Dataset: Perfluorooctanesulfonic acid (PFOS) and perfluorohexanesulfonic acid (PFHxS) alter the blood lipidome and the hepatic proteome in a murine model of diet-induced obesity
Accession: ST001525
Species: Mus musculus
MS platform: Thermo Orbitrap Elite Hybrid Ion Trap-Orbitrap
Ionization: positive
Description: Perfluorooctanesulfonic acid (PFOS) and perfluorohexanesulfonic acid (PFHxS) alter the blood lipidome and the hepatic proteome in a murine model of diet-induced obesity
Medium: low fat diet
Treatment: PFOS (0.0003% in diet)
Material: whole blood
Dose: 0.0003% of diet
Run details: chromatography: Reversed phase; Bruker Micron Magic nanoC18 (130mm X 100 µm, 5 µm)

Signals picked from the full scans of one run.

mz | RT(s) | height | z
938.285 | 114 | 4.5e5 | 1
604.353 | 114 | 4.2e5 | -
1207.314 | 114 | 3.5e5 | -
832.240 | 117 | 1.7e7 | 1
628.195 | 117 | 8.2e6 | 1
924.269 | 117 | 7.4e6 | 1
776.232 | 117 | 5.6e6 | 1
837.195 | 117 | 2.1e6 | 1
906.258 | 117 | 1.8e6 | 1
494.173 | 117 | 1.6e6 | 1
1130.289 | 117 | 8.2e5 | 1
1128.314 | 117 | 7.0e5 | 1
774.252 | 117 | 6.3e5 | 1
801.180 | 117 | 5.2e5 | -
779.208 | 117 | 4.9e5 | 1
784.166 | 117 | 4.6e5 | -
840.194 | 117 | 4.5e5 | -
1014.302 | 117 | 4.0e5 | -
1018.259 | 117 | 3.5e5 | -
702.213 | 120 | 4.6e6 | 1
545.079 | 120 | 9.7e5 | 1
477.146 | 120 | 7.0e5 | -
785.183 | 120 | 6.9e5 | -
508.188 | 120 | 4.5e5 | -
637.093 | 120 | 3.3e5 | -
912.214 | 120 | 2.9e5 | -
415.037 | 124 | 5.8e6 | 1
489.055 | 124 | 1.7e6 | 1
578.126 | 124 | 1.5e6 | 1
475.003 | 124 | 6.9e5 | -
535.133 | 124 | 4.7e5 | -
611.168 | 124 | 4.4e5 | -
733.557 | 124 | 3.9e5 | -
580.105 | 124 | 3.9e5 | -
513.144 | 124 | 3.8e5 | -
559.131 | 126 | 3.4e8 | 1
355.070 | 126 | 7.1e7 | 1
554.176 | 126 | 5.6e7 | 1
519.139 | 126 | 1.9e7 | 1
373.098 | 126 | 1.8e7 | 1
503.107 | 126 | 1.7e7 | 1
537.149 | 126 | 9.2e6 | 1
563.124 | 126 | 6.7e6 | 1
393.286 | 126 | 5.7e6 | 1
374.097 | 126 | 2.0e6 | -
358.066 | 126 | 1.6e6 | -
558.169 | 126 | 1.0e6 | -
361.025 | 126 | 7.2e5 | -
359.064 | 126 | 5.8e5 | -
418.995 | 126 | 5.6e5 | -
543.157 | 126 | 5.0e5 | -
523.132 | 126 | 4.1e5 | -
459.136 | 126 | 3.6e5 | -
549.022 | 126 | 3.6e5 | -
385.117 | 126 | 3.5e5 | -
610.184 | 126 | 3.2e5 | -
389.112 | 126 | 2.9e5 | -
621.136 | 129 | 5.7e6 | 2
658.145 | 129 | 3.3e6 | 2
621.102 | 129 | 2.4e6 | 1
510.108 | 129 | 2.2e6 | 2
836.237 | 129 | 1.5e6 | 1
399.080 | 129 | 1.1e6 | 2
432.084 | 129 | 1.0e6 | -
427.084 | 129 | 9.3e5 | -
362.071 | 129 | 8.6e5 | 2
556.124 | 129 | 7.8e5 | -
353.040 | 129 | 7.6e5 | -
431.068 | 129 | 7.3e5 | -
475.678 | 129 | 6.7e5 | 2
591.635 | 129 | 5.6e5 | -
390.075 | 129 | 5.5e5 | -
544.106 | 129 | 5.2e5 | -
625.246 | 129 | 4.9e5 | -
477.231 | 129 | 4.8e5 | -
534.254 | 129 | 4.3e5 | -
579.089 | 129 | 4.2e5 | -
357.049 | 129 | 4.2e5 | -
470.994 | 129 | 4.1e5 | -
538.112 | 129 | 3.8e5 | 2
736.575 | 129 | 3.7e5 | -
591.135 | 129 | 3.5e5 | -
547.118 | 131 | 1.7e7 | 2
584.127 | 131 | 1.1e7 | 2
575.096 | 131 | 8.6e6 | 1
815.213 | 131 | 5.7e6 | 1
568.191 | 131 | 5.4e6 | 1
709.148 | 131 | 4.9e6 | 1
539.210 | 131 | 1.2e6 | 1
502.093 | 131 | 9.9e5 | 2
539.102 | 131 | 9.8e5 | 2
505.087 | 131 | 9.1e5 | -
579.106 | 131 | 7.8e5 | -
501.107 | 131 | 7.2e5 | 2
436.089 | 131 | 6.9e5 | -
871.170 | 131 | 6.9e5 | 1
704.192 | 131 | 6.2e5 | -
554.626 | 131 | 5.7e5 | -
637.305 | 131 | 5.1e5 | -
515.123 | 131 | 5.0e5 | -
